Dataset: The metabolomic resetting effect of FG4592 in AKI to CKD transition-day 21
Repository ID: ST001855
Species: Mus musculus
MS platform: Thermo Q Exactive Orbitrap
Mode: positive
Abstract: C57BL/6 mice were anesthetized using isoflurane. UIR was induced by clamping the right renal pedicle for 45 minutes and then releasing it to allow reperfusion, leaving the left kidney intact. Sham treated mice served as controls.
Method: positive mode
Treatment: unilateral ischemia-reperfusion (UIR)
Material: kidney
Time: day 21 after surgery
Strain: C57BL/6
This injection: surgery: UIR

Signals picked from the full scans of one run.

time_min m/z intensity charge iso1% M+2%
1.18 167.0 6.5e6 1 5 13
1.18 144.0 6.4e6 - - -
1.20 151.0 1.7e8 1 0 14
1.20 128.0 1.7e8 1 0 15
1.20 110.0 4.5e7 1 1 13
1.20 123.0 4.4e7 1 11 15
1.20 82.5 3.2e7 - - -
1.20 146.0 3.1e7 1 2 15
1.20 100.0 2.6e7 1 1 18
1.20 129.0 2.1e7 1 3 4
1.20 152.0 2.0e7 1 2 6
1.20 141.1 1.3e7 1 7 17
1.20 90.5 1.2e7 - - -
1.20 243.0 8.4e6 1 8 9
1.20 244.0 8.1e6 1 10 -
1.20 82.0 7.3e6 - - -
1.20 152.0 7.0e6 1 4 16
1.20 95.0 6.7e6 - - -
1.20 129.0 5.7e6 1 12 14
1.20 111.0 5.7e6 - - -
1.20 94.5 5.4e6 - - -
1.20 192.1 5.3e6 1 7 -
1.20 124.0 5.1e6 - - -
1.20 224.0 4.4e6 1 21 20
1.23 151.0 1.2e8 1 0 21
1.23 94.0 4.3e7 1 15 -
1.23 123.0 3.3e7 1 14 19
1.23 100.1 3.2e7 1 1 15
1.23 169.0 2.0e7 1 5 18
1.23 105.0 9.1e6 1 3 21
1.23 126.0 8.6e6 1 8 26
1.23 144.0 7.8e6 - - -
1.23 118.0 7.1e6 - - -
1.23 99.5 6.6e6 - - -
1.23 167.0 5.8e6 1 6 5
1.23 83.5 5.3e6 - - -
1.25 147.1 3.9e7 1 9 1
1.25 110.0 1.4e7 1 4 4
1.27 116.1 1.5e7 - - -
1.27 151.0 1.4e7 1 3 -
1.27 128.0 1.3e7 1 10 5
1.27 118.1 4.7e6 - - -
1.29 133.1 1.8e7 - - -
1.29 309.2 1.7e7 1 13 17
1.29 148.1 1.4e7 1 4 -
1.29 169.1 1.4e7 1 4 13
1.31 147.1 6.0e7 - - -
1.31 130.1 3.4e7 - - -
1.31 301.1 1.4e7 1 17 -
1.31 239.1 1.1e7 1 13 -
1.31 207.1 1.1e7 1 7 11
1.31 191.1 1.1e7 - - -
1.31 175.1 9.7e6 - - -
1.34 258.9 1.8e7 - - -
1.34 227.0 7.5e6 1 4 -
1.34 207.1 6.4e6 1 12 18
1.34 91.0 5.4e6 - - -
1.36 274.9 2.3e7 1 3 22
1.36 156.1 2.3e7 1 5 5
1.36 317.1 1.9e7 1 11 -
1.36 190.9 9.5e6 - - -
1.36 290.8 6.3e6 - - -
1.36 326.9 6.0e6 - - -
1.36 394.9 6.0e6 - - -
1.36 124.9 5.5e6 - - -
1.36 206.9 5.4e6 1 14 21
1.36 342.9 5.4e6 - - -
1.36 216.0 4.7e6 - - -
1.36 494.8 4.5e6 - - -
1.36 426.8 4.4e6 - - -
1.38 213.1 1.1e7 - - -
1.38 197.1 7.7e6 1 3 -
1.38 235.1 7.4e6 - - -
1.40 224.1 5.5e7 1 8 -
1.40 133.1 3.4e7 - - -
1.40 162.1 2.2e7 - - -
1.40 142.0 2.1e7 - - -
1.40 184.1 2.0e7 1 6 10
1.40 337.2 1.6e7 1 13 -
1.40 155.0 1.1e7 1 5 19
1.40 203.1 8.5e6 - - -
1.40 192.1 4.7e6 - - -
1.40 130.0 4.7e6 - - -
1.42 133.1 5.6e7 - - -
1.42 134.0 5.1e7 1 6 4
1.42 105.1 4.4e7 1 4 2
1.42 175.1 3.9e7 1 22 -
1.42 279.2 1.3e7 - - -
1.42 88.0 8.7e6 1 5 -
1.42 189.1 5.6e6 - - -
1.42 231.1 4.9e6 1 24 -
1.42 194.1 4.8e6 - - -
1.42 201.1 4.6e6 - - -
1.44 147.1 1.9e8 1 6 4
1.44 130.0 1.7e8 1 3 14
1.44 126.0 6.6e7 1 3 4
1.44 220.1 3.3e7 1 7 12
1.44 238.1 2.0e7 - - -
1.44 258.1 1.7e7 1 11 7
1.44 110.0 1.0e7 1 4 8
